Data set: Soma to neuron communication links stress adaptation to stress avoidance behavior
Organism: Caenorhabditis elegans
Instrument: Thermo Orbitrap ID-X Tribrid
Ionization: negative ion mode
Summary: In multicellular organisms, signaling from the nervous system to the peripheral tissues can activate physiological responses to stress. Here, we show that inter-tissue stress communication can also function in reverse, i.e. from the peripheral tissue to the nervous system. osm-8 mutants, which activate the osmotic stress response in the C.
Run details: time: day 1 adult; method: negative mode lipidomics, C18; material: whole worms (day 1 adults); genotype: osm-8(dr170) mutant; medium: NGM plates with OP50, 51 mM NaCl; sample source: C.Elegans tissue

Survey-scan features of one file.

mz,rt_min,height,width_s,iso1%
954.788,19.62,1.2e5,8,79
455.228,19.62,4.5e4,98,-
403.160,19.62,4.0e4,108,-
591.338,19.62,3.7e4,53,-
774.501,19.64,1.1e5,12,96
994.783,19.67,2.6e5,9,63
1022.813,19.67,1.5e5,6,70
583.512,19.69,9.9e4,8,-
968.767,19.69,9.3e4,8,65
623.573,19.69,4.9e4,89,-
856.679,19.72,1.8e5,8,64
418.325,19.72,4.3e4,100,-
591.302,19.72,3.6e4,38,-
992.803,19.74,1.5e5,14,77
493.499,19.74,1.1e5,9,-
435.260,19.74,4.0e4,21,-
1074.720,19.77,1.5e5,6,-
297.047,19.77,1.3e5,9,-
1020.799,19.77,9.7e4,9,81
457.208,19.77,4.5e4,85,-
367.285,19.77,4.4e4,117,-
270.215,19.77,4.0e4,76,-
1014.788,19.79,2.5e5,6,60
826.426,19.79,2.1e5,6,-
754.692,19.79,1.5e5,6,-
766.692,19.79,8.9e4,11,57
283.273,19.79,5.3e4,94,-
1090.803,19.79,5.2e4,12,-
429.304,19.79,4.7e4,76,-
403.306,19.79,4.0e4,101,-
982.783,19.82,2.6e5,8,85
768.708,19.82,1.4e5,6,-
1018.818,19.82,5.0e4,12,70
1032.799,19.82,4.4e4,11,-
325.311,19.82,3.9e4,97,-
994.818,19.85,2.1e5,11,63
980.803,19.85,1.7e5,12,-
870.694,19.85,8.0e4,6,-
365.267,19.87,2.1e5,186,-
455.265,19.87,4.0e4,23,-
